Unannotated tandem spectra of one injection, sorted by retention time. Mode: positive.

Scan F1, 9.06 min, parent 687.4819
368.2486: 15%, 371.2112: 25%, 372.2167: 6%, 431.2362: 10%, 432.2490: 35%, 433.2507: 10%, 627.4601: 35%, 628.4611: 17%, 685.4652: 7%, 687.4825: 100%

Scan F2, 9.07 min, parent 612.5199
84.9957: 19%, 144.0769: 4%, 177.1426: 6%, 195.1555: 7%, 239.2211: 4%, 257.2330: 5%, 297.1942: 25%, 298.1974: 5%, 610.5042: 4%, 612.5192: 100%

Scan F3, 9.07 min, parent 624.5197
393.9632: 3%, 455.9824: 2%, 475.9903: 3%, 477.9847: 5%, 540.0050: 12%, 558.0141: 4%, 622.0287: 100%, 624.5199: 14%

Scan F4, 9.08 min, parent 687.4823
368.2483: 8%, 371.2120: 12%, 431.2364: 12%, 432.2473: 27%, 433.2527: 5%, 627.4600: 13%, 628.4617: 6%, 684.4573: 5%, 685.4602: 5%, 687.4827: 100%

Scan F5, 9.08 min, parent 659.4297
262.2382: 12%, 325.2045: 10%, 339.1826: 9%, 355.1788: 100%, 356.1818: 25%, 516.4750: 12%, 534.4863: 17%, 538.5175: 14%, 656.5475: 13%, 657.4332: 28%

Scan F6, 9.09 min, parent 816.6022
104.0771: 14%, 132.0758: 7%, 556.4701: 1%, 687.4896: 3%, 745.4940: 1%, 798.5938: 25%, 799.5948: 14%, 800.5945: 5%, 814.6279: 2%, 816.6019: 100%

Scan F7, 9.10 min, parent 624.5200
393.9631: 3%, 455.9836: 2%, 475.9897: 3%, 477.9849: 4%, 540.0037: 11%, 558.0156: 4%, 622.0287: 100%, 624.5198: 14%

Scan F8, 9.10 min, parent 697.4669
104.0783: 3%, 369.1967: 21%, 370.1989: 5%, 387.2066: 4%, 429.2195: 13%, 430.2214: 3%, 637.4424: 5%, 694.5251: 7%, 695.5255: 4%, 697.4664: 100%

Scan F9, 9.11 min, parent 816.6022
104.0769: 17%, 132.0756: 7%, 178.0883: 2%, 687.4865: 2%, 688.4831: 1%, 798.5917: 28%, 799.5956: 16%, 800.6022: 4%, 814.6035: 3%, 816.6021: 100%

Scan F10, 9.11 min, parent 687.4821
169.9736: 13%, 368.2485: 17%, 369.1941: 17%, 371.2091: 9%, 432.2477: 56%, 433.2504: 17%, 625.4430: 19%, 684.4537: 12%, 685.4611: 19%, 687.4814: 100%

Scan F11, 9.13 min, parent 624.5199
207.1562: 2%, 393.9632: 3%, 415.9659: 2%, 455.9816: 2%, 475.9904: 3%, 477.9857: 5%, 540.0038: 12%, 558.0157: 4%, 622.0286: 100%, 624.5199: 18%

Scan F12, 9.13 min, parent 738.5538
243.1956: 38%, 260.2226: 100%, 261.2249: 23%, 278.2356: 23%, 280.2502: 68%, 376.3129: 35%, 510.4621: 21%, 522.4640: 27%, 540.4769: 41%, 558.4850: 47%

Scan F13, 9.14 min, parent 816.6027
104.0767: 15%, 132.0761: 7%, 745.4947: 2%, 760.5340: 5%, 761.5380: 2%, 798.5897: 25%, 799.5953: 14%, 800.6001: 4%, 814.6036: 2%, 816.6019: 100%

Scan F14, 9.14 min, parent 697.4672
104.0783: 4%, 132.0746: 4%, 355.0649: 3%, 369.1960: 17%, 370.1982: 5%, 429.2201: 9%, 637.4481: 4%, 694.5303: 21%, 695.5244: 13%, 697.4664: 100%

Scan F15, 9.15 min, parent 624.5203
393.9640: 3%, 455.9832: 2%, 475.9901: 3%, 477.9847: 5%, 540.0040: 13%, 558.0146: 4%, 622.0287: 100%, 624.5203: 14%

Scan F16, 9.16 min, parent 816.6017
104.0774: 16%, 132.0756: 8%, 687.4886: 2%, 760.5400: 1%, 798.5905: 25%, 799.5942: 15%, 800.5931: 6%, 813.5560: 2%, 814.5828: 5%, 816.6028: 100%

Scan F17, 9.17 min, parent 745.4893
184.0526: 25%, 262.2392: 10%, 490.2590: 8%, 493.2686: 12%, 500.4835: 8%, 518.4846: 14%, 687.4824: 14%, 742.5339: 9%, 743.4849: 11%, 745.4902: 100%

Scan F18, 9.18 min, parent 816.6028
104.0770: 20%, 105.0804: 2%, 132.0757: 8%, 133.0781: 2%, 798.5913: 27%, 799.5950: 15%, 800.6037: 4%, 813.5542: 2%, 814.5858: 8%, 816.6032: 100%

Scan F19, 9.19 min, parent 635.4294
177.0678: 6%, 355.1794: 100%, 356.1830: 23%, 357.1839: 4%, 491.4010: 4%, 575.4268: 19%, 576.4304: 11%, 633.4203: 5%, 633.4726: 8%, 635.4285: 12%

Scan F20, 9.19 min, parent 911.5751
423.2171: 3%, 515.2533: 3%, 518.4865: 2%, 655.3372: 2%, 659.3622: 5%, 660.3652: 2%, 687.4858: 2%, 852.5754: 2%, 909.5167: 5%, 911.5744: 100%

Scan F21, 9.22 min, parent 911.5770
515.2521: 6%, 516.2516: 2%, 518.4863: 3%, 655.3375: 3%, 659.3596: 7%, 685.4650: 3%, 745.4904: 5%, 908.6293: 3%, 909.5159: 7%, 911.5754: 100%

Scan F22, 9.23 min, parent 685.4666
213.1089: 1%, 329.2017: 2%, 369.1957: 20%, 370.1996: 5%, 387.2058: 3%, 429.2188: 10%, 430.2227: 3%, 625.4441: 6%, 626.4470: 3%, 685.4662: 100%

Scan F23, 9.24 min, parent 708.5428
213.1113: 31%, 245.1352: 22%, 276.2556: 100%, 279.1614: 23%, 297.1724: 31%, 329.2003: 63%, 347.2106: 28%, 355.1779: 22%, 705.4906: 59%, 706.4896: 27%

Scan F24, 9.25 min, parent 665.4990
169.0792: 29%, 195.0969: 34%, 197.0768: 61%, 213.1093: 72%, 253.1442: 25%, 279.1610: 71%, 297.1725: 89%, 311.1898: 39%, 329.2008: 100%, 347.2119: 28%

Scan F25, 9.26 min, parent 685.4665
213.1092: 1%, 329.2020: 2%, 369.1958: 24%, 370.1987: 5%, 387.2073: 3%, 429.2191: 11%, 430.2228: 3%, 625.4448: 6%, 626.4472: 3%, 685.4664: 100%

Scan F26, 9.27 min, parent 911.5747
313.2617: 1%, 515.2592: 2%, 518.3450: 1%, 655.3284: 3%, 656.3371: 1%, 659.3645: 6%, 660.3666: 2%, 661.3635: 1%, 749.5228: 1%, 911.5744: 100%

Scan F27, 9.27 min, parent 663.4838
147.9891: 74%, 169.0797: 38%, 195.0978: 44%, 197.0764: 69%, 213.1091: 79%, 279.1613: 81%, 297.1722: 64%, 329.2010: 100%, 540.4736: 92%, 558.4825: 99%

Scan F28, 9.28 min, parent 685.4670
297.1739: 1%, 329.2004: 1%, 369.1954: 19%, 370.1995: 5%, 387.2073: 3%, 429.2193: 9%, 430.2228: 3%, 625.4438: 6%, 626.4472: 2%, 685.4664: 100%

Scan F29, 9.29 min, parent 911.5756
259.1564: 5%, 415.1679: 12%, 471.2347: 10%, 515.2576: 7%, 518.3464: 11%, 527.2983: 10%, 536.3571: 6%, 659.3555: 5%, 685.4636: 5%, 911.5765: 100%

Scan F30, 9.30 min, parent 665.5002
147.9887: 92%, 195.0968: 34%, 197.0769: 68%, 213.1095: 65%, 279.1611: 61%, 297.1728: 78%, 329.2009: 100%, 540.4737: 76%, 558.4852: 93%, 665.4996: 88%

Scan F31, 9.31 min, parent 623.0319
393.9634: 17%, 413.9715: 10%, 415.9656: 10%, 455.9825: 13%, 475.9898: 15%, 477.9861: 28%, 540.0034: 77%, 541.0076: 9%, 558.0147: 28%, 623.0320: 100%

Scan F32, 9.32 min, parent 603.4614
213.1088: 53%, 225.0589: 100%, 279.1620: 45%, 297.1733: 43%, 329.2000: 54%, 433.2512: 38%, 493.2738: 53%, 545.3796: 62%, 601.4447: 71%, 603.4545: 44%

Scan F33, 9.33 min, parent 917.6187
104.0783: 36%, 415.1682: 64%, 471.2308: 70%, 518.3472: 100%, 519.3483: 40%, 527.2989: 76%, 563.2267: 38%, 774.5506: 63%, 914.6201: 100%, 915.6203: 68%

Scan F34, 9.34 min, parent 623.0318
355.1792: 24%, 393.9634: 20%, 413.9701: 13%, 415.9661: 12%, 455.9830: 15%, 475.9909: 19%, 477.9855: 33%, 540.0040: 87%, 558.0143: 28%, 623.0314: 100%

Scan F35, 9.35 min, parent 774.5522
157.0244: 1%, 184.0537: 3%, 346.2636: 1%, 494.3047: 1%, 594.4891: 1%, 612.4958: 1%, 613.5035: 1%, 771.5071: 1%, 772.5393: 1%, 774.5523: 100%

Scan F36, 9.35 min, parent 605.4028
179.0503: 7%, 207.0464: 8%, 225.0588: 39%, 433.2507: 11%, 493.2735: 7%, 545.3794: 26%, 546.3844: 8%, 602.4391: 14%, 603.4503: 14%, 605.4023: 100%

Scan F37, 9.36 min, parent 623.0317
393.9635: 20%, 413.9704: 13%, 415.9664: 13%, 455.9825: 18%, 475.9899: 21%, 477.9853: 33%, 540.0041: 87%, 541.0058: 11%, 558.0147: 28%, 623.0315: 100%

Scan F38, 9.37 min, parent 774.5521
109.0728: 1%, 184.0511: 11%, 259.0723: 3%, 346.2629: 2%, 518.4988: 1%, 612.4971: 2%, 771.5092: 4%, 772.5114: 2%, 772.5624: 3%, 774.5516: 100%

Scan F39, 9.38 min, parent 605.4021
207.0461: 10%, 225.0583: 33%, 339.1832: 7%, 433.2475: 11%, 490.3133: 9%, 545.3795: 14%, 546.3830: 9%, 602.4402: 49%, 603.4484: 32%, 605.4024: 100%

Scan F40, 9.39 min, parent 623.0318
331.9437: 10%, 393.9635: 18%, 413.9705: 11%, 415.9652: 10%, 455.9825: 15%, 475.9905: 18%, 477.9853: 29%, 540.0042: 75%, 558.0153: 25%, 623.0309: 100%

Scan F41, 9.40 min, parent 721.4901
211.1840: 2%, 285.2304: 2%, 418.2901: 1%, 469.2714: 14%, 470.2795: 6%, 493.2753: 6%, 494.2803: 3%, 718.5310: 4%, 719.5410: 6%, 721.4886: 100%

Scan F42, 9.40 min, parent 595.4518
313.1873: 4%, 339.1818: 6%, 341.2000: 10%, 342.2024: 3%, 343.2133: 3%, 509.3534: 3%, 592.4396: 2%, 592.6725: 4%, 593.4191: 11%, 595.4517: 100%

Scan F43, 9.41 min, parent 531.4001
145.0780: 2%, 147.0920: 2%, 173.0769: 2%, 205.0627: 6%, 275.1879: 2%, 365.1605: 6%, 513.3577: 3%, 528.4125: 3%, 529.4136: 7%, 531.3953: 100%

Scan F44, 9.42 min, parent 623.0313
331.9438: 11%, 393.9637: 21%, 413.9711: 12%, 415.9666: 12%, 455.9833: 18%, 475.9896: 21%, 477.9850: 35%, 540.0042: 87%, 558.0154: 29%, 623.0321: 100%

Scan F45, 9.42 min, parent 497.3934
105.0400: 1%, 131.0598: 1%, 181.0625: 1%, 253.0288: 2%, 309.0907: 1%, 494.4655: 2%, 495.2922: 1%, 495.3919: 1%, 495.4756: 2%, 497.3933: 100%

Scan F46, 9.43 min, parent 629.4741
325.2035: 11%, 341.2008: 9%, 343.2129: 31%, 344.2175: 11%, 373.2283: 28%, 374.2273: 9%, 626.4341: 20%, 626.5298: 15%, 627.4471: 65%, 629.4731: 100%

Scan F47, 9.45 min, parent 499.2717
95.0535: 4%, 105.0386: 4%, 109.0360: 11%, 133.0742: 4%, 181.0296: 23%, 485.3284: 4%, 496.4713: 4%, 497.3943: 48%, 497.4695: 4%, 499.2733: 100%

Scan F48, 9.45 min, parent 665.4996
147.9892: 100%, 195.0964: 41%, 197.0762: 43%, 213.1096: 79%, 279.1616: 73%, 297.1729: 70%, 329.2009: 83%, 540.4750: 92%, 558.4831: 93%, 665.4983: 97%

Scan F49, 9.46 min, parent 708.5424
195.0980: 25%, 231.1202: 26%, 279.1620: 57%, 297.1713: 59%, 329.1995: 100%, 347.2156: 42%, 355.0856: 32%, 705.4924: 27%, 706.4947: 27%, 708.5359: 26%

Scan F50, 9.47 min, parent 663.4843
147.9887: 73%, 169.0790: 51%, 195.0982: 55%, 197.0764: 69%, 213.1096: 99%, 279.1615: 78%, 297.1728: 100%, 329.2005: 91%, 540.4741: 83%, 558.4847: 94%

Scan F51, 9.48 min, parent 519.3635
165.0699: 3%, 234.1719: 2%, 237.1285: 7%, 407.2338: 22%, 408.2402: 3%, 463.2951: 2%, 500.4792: 7%, 501.4852: 4%, 517.3833: 77%, 519.3633: 100%

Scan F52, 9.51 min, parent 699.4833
320.1392: 6%, 369.1943: 17%, 429.2194: 9%, 588.3534: 6%, 639.4676: 6%, 640.4612: 10%, 641.4613: 5%, 696.4905: 5%, 697.4718: 10%, 699.4839: 100%

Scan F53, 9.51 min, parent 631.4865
177.0696: 10%, 325.2037: 11%, 343.2152: 17%, 357.1964: 25%, 371.2102: 18%, 372.2166: 21%, 373.2236: 14%, 628.4650: 83%, 629.4697: 100%, 631.4882: 44%

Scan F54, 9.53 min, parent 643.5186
262.2387: 76%, 263.2418: 17%, 280.2515: 29%, 416.2539: 16%, 500.4797: 99%, 501.4836: 41%, 502.4902: 11%, 518.4912: 100%, 519.4944: 38%, 520.5010: 9%

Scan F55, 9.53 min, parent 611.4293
84.9960: 23%, 177.1445: 17%, 257.2329: 11%, 297.1933: 44%, 355.1786: 100%, 356.1841: 25%, 502.3123: 23%, 609.4217: 18%, 609.5016: 11%, 611.4310: 50%

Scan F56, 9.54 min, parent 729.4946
353.2005: 17%, 369.2309: 10%, 413.2236: 24%, 414.2304: 8%, 476.2764: 20%, 625.4792: 7%, 669.4709: 100%, 670.4747: 49%, 671.4795: 10%, 729.4952: 86%

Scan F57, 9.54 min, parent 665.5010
147.9887: 92%, 375.2422: 39%, 540.4730: 74%, 541.4785: 25%, 558.4846: 64%, 559.4853: 33%, 609.4528: 21%, 662.4993: 17%, 663.4371: 17%, 665.5021: 100%

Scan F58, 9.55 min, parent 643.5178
262.2387: 66%, 263.2425: 16%, 280.2506: 24%, 416.2520: 7%, 500.4800: 100%, 501.4832: 39%, 502.4896: 10%, 518.4904: 100%, 519.4939: 41%, 520.5004: 13%

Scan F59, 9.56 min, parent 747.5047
184.0517: 1%, 239.2199: 1%, 313.2621: 2%, 491.2583: 6%, 492.2631: 2%, 497.3066: 15%, 498.3073: 4%, 499.3108: 1%, 744.5257: 1%, 747.5048: 100%

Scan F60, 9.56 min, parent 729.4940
313.2613: 14%, 352.2510: 9%, 353.1982: 12%, 413.2241: 20%, 414.2315: 11%, 474.2600: 17%, 476.2769: 23%, 669.4728: 53%, 670.4760: 30%, 729.4941: 100%

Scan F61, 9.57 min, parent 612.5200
84.9961: 12%, 297.1945: 21%, 338.1744: 6%, 355.1774: 15%, 502.3131: 12%, 609.4260: 8%, 609.5042: 8%, 610.4316: 11%, 610.5086: 6%, 612.5182: 100%

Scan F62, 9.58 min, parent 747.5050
184.0542: 2%, 239.2206: 2%, 313.2622: 2%, 314.2650: 1%, 491.2584: 9%, 492.2621: 2%, 497.3048: 19%, 498.3083: 5%, 745.5195: 1%, 747.5048: 100%

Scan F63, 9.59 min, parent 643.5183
262.2391: 69%, 263.2417: 13%, 280.2506: 23%, 416.2525: 16%, 500.4791: 96%, 501.4834: 36%, 502.4908: 10%, 518.4901: 100%, 519.4946: 35%, 520.5012: 12%

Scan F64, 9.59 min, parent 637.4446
95.0536: 2%, 109.0723: 2%, 175.1258: 2%, 177.0694: 3%, 355.1788: 100%, 356.1813: 20%, 357.1845: 3%, 634.5060: 2%, 635.4319: 4%, 637.4437: 9%

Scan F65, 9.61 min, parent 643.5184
262.2387: 70%, 263.2415: 13%, 280.2505: 23%, 500.4798: 100%, 501.4831: 43%, 502.4897: 10%, 518.4902: 91%, 519.4949: 41%, 520.4987: 14%, 585.4466: 8%

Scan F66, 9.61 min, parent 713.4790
95.0549: 3%, 213.1443: 3%, 355.1790: 100%, 356.1822: 22%, 357.1886: 4%, 517.3827: 3%, 651.4555: 2%, 711.4676: 5%, 711.5356: 4%, 713.4885: 16%

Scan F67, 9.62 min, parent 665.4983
147.9888: 88%, 355.2172: 19%, 538.5173: 16%, 540.4728: 78%, 541.4763: 30%, 558.4858: 98%, 559.4862: 34%, 609.4525: 27%, 622.0265: 22%, 665.5001: 100%

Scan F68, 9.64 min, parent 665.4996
147.9894: 100%, 355.2157: 35%, 416.2525: 16%, 540.4720: 58%, 541.4760: 31%, 558.4855: 76%, 559.4879: 28%, 609.4474: 36%, 663.4862: 17%, 665.4995: 87%

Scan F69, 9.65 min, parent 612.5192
84.9956: 16%, 297.1940: 17%, 341.1978: 6%, 355.1783: 18%, 356.2754: 5%, 357.1953: 6%, 609.4227: 17%, 610.4304: 8%, 610.5013: 7%, 612.5187: 100%

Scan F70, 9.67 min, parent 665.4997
147.9883: 68%, 355.1777: 17%, 355.2154: 26%, 540.4735: 58%, 541.4773: 22%, 558.4841: 69%, 559.4899: 28%, 609.4498: 28%, 663.4707: 19%, 665.5006: 100%

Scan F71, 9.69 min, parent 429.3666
149.0720: 11%, 163.0886: 19%, 165.0688: 100%, 166.0714: 11%, 175.0906: 8%, 177.0693: 21%, 191.0869: 21%, 205.1042: 20%, 219.1190: 8%, 429.3668: 14%

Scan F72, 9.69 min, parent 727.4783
213.1100: 2%, 329.2007: 4%, 351.1841: 15%, 352.1888: 3%, 411.2060: 3%, 471.2306: 4%, 667.4534: 4%, 668.4594: 3%, 725.5063: 2%, 727.4775: 100%

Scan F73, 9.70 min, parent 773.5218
184.0528: 6%, 299.0503: 4%, 355.0618: 10%, 359.0186: 6%, 371.0913: 5%, 497.3063: 16%, 498.3064: 3%, 517.2736: 6%, 771.5787: 3%, 773.5204: 100%

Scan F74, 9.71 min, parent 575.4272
175.0911: 2%, 295.1732: 10%, 299.1891: 2%, 317.1960: 4%, 515.3676: 8%, 533.3771: 4%, 572.4360: 8%, 573.3998: 8%, 573.4497: 16%, 575.4265: 100%

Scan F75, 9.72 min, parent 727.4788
329.2013: 3%, 351.1843: 16%, 352.1895: 4%, 411.2073: 4%, 471.2291: 6%, 667.4540: 4%, 668.4585: 3%, 724.5117: 2%, 725.5370: 3%, 727.4792: 100%

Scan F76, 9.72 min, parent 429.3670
163.0878: 16%, 165.0684: 100%, 166.0723: 16%, 175.0883: 10%, 177.0692: 16%, 191.0866: 13%, 205.1032: 22%, 367.1777: 10%, 427.3045: 13%, 429.3645: 13%

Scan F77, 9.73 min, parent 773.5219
184.0522: 27%, 299.0509: 7%, 355.0636: 19%, 496.2060: 8%, 497.3034: 12%, 517.2755: 9%, 713.5022: 9%, 770.5573: 11%, 771.5677: 20%, 773.5239: 100%

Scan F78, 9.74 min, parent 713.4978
355.1795: 3%, 369.1959: 17%, 370.1989: 3%, 387.2063: 3%, 429.2187: 9%, 430.2192: 2%, 653.4775: 5%, 654.4804: 2%, 711.5383: 3%, 713.4979: 100%

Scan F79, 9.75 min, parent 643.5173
262.2380: 37%, 280.2505: 19%, 385.2268: 39%, 500.4802: 55%, 501.4824: 25%, 502.4950: 14%, 518.4907: 63%, 519.4913: 22%, 520.5054: 16%, 641.4753: 100%

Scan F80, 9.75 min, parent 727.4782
147.0930: 7%, 313.2618: 8%, 351.1848: 17%, 352.1872: 8%, 471.2371: 18%, 669.4675: 12%, 693.4468: 7%, 724.5038: 47%, 725.5065: 33%, 727.4781: 100%

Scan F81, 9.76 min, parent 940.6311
104.0776: 7%, 132.0753: 5%, 314.0882: 11%, 544.3623: 69%, 545.3678: 23%, 546.3676: 5%, 562.3723: 22%, 563.3763: 8%, 564.3855: 3%, 940.6323: 100%

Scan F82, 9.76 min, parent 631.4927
169.0779: 11%, 213.1097: 11%, 279.1620: 13%, 297.1733: 12%, 329.1997: 15%, 341.1996: 11%, 373.2269: 58%, 374.2292: 12%, 628.4550: 14%, 629.4716: 100%

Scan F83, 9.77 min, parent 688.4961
368.2479: 16%, 369.2512: 5%, 432.2486: 100%, 433.2518: 27%, 434.2496: 7%, 688.4947: 4%

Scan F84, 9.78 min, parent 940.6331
104.0768: 9%, 314.0885: 13%, 355.1786: 4%, 544.3608: 60%, 545.3634: 23%, 546.3663: 5%, 562.3736: 23%, 563.3760: 9%, 938.6531: 4%, 940.6341: 100%

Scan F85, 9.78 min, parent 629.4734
339.1831: 4%, 341.1999: 6%, 371.2098: 14%, 373.2276: 92%, 374.2296: 19%, 626.4537: 6%, 626.5347: 16%, 627.4578: 23%, 627.5385: 11%, 629.4734: 100%

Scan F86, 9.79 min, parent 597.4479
313.2590: 5%, 323.1877: 6%, 325.2034: 26%, 339.1831: 16%, 341.1996: 33%, 342.2032: 5%, 343.2154: 18%, 594.4239: 15%, 595.4318: 100%, 597.4470: 70%

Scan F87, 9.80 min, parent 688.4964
234.1301: 2%, 368.2480: 17%, 369.2520: 5%, 432.2487: 100%, 433.2520: 27%, 434.2498: 7%, 688.4952: 4%

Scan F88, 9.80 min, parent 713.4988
108.0182: 9%, 264.1802: 10%, 285.2090: 8%, 346.2657: 19%, 369.1956: 18%, 370.1998: 6%, 429.2200: 8%, 653.4763: 7%, 711.5417: 62%, 713.4991: 100%

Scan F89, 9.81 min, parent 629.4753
311.2094: 10%, 357.1967: 13%, 371.2113: 86%, 372.2134: 24%, 373.2256: 36%, 626.4334: 14%, 626.5336: 51%, 627.4563: 94%, 627.5361: 30%, 629.4734: 100%

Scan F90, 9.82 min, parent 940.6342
104.0779: 7%, 132.0748: 4%, 314.0896: 16%, 544.3617: 79%, 545.3669: 20%, 546.3689: 4%, 562.3761: 29%, 563.3772: 8%, 937.5966: 6%, 940.6360: 100%

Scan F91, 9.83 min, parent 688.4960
368.2483: 24%, 369.2533: 7%, 432.2488: 100%, 433.2525: 27%, 434.2511: 7%, 624.4971: 2%, 685.4653: 2%, 688.4954: 22%

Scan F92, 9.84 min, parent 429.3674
149.0728: 10%, 163.0886: 17%, 165.0687: 100%, 166.0713: 10%, 167.0477: 20%, 177.0693: 20%, 191.0854: 15%, 205.1033: 18%, 219.1214: 10%, 429.3689: 16%

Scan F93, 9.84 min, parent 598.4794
289.1654: 3%, 313.2637: 3%, 339.1837: 2%, 341.2002: 13%, 342.2061: 2%, 343.2143: 5%, 344.2165: 2%, 595.4321: 13%, 596.4382: 9%, 598.4783: 100%

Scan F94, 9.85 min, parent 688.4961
166.0619: 2%, 368.2480: 28%, 369.2518: 6%, 432.2486: 100%, 433.2519: 26%, 434.2496: 7%, 688.4952: 21%

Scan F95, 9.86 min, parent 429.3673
149.0713: 10%, 163.0885: 16%, 165.0686: 100%, 166.0718: 11%, 175.0899: 7%, 177.0689: 20%, 191.0856: 17%, 205.1039: 20%, 219.1211: 7%, 429.3675: 14%

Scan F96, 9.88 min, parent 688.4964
166.0627: 2%, 234.1302: 2%, 368.2483: 28%, 369.2516: 8%, 432.2491: 100%, 433.2518: 28%, 434.2490: 7%, 688.4954: 20%

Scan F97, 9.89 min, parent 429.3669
149.0717: 22%, 163.0881: 17%, 165.0683: 100%, 166.0712: 9%, 177.0709: 14%, 191.0867: 12%, 205.1025: 14%, 219.1202: 10%, 367.1845: 7%, 429.3657: 14%

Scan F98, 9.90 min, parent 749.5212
313.2653: 2%, 428.3685: 1%, 493.2750: 6%, 494.2790: 2%, 496.3082: 1%, 497.3041: 14%, 498.3077: 4%, 746.5807: 1%, 747.5289: 1%, 749.5196: 100%

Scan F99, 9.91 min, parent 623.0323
393.9633: 18%, 413.9714: 11%, 415.9662: 12%, 455.9820: 15%, 475.9903: 15%, 477.9852: 30%, 540.0040: 83%, 541.0066: 10%, 558.0153: 27%, 623.0312: 100%

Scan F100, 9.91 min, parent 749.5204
313.2595: 2%, 428.3682: 2%, 493.2749: 8%, 494.2776: 3%, 497.3075: 12%, 498.3076: 4%, 688.5154: 3%, 746.5637: 2%, 747.5083: 2%, 749.5204: 100%

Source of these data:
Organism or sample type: Sarcophyton trocheliophorum
MS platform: maXis
Study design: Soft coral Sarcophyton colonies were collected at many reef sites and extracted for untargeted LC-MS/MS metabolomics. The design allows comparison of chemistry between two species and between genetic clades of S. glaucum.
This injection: material: soft coral tissue, dried; latitude and longitude as deposited: 7.31 N, 134.52 E; method: C18 reverse phase, ESI positive, maXis; extract: dichloromethane-methanol (1:1)
Data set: Sarcophyton coral samples from Palau
Keywords: coral
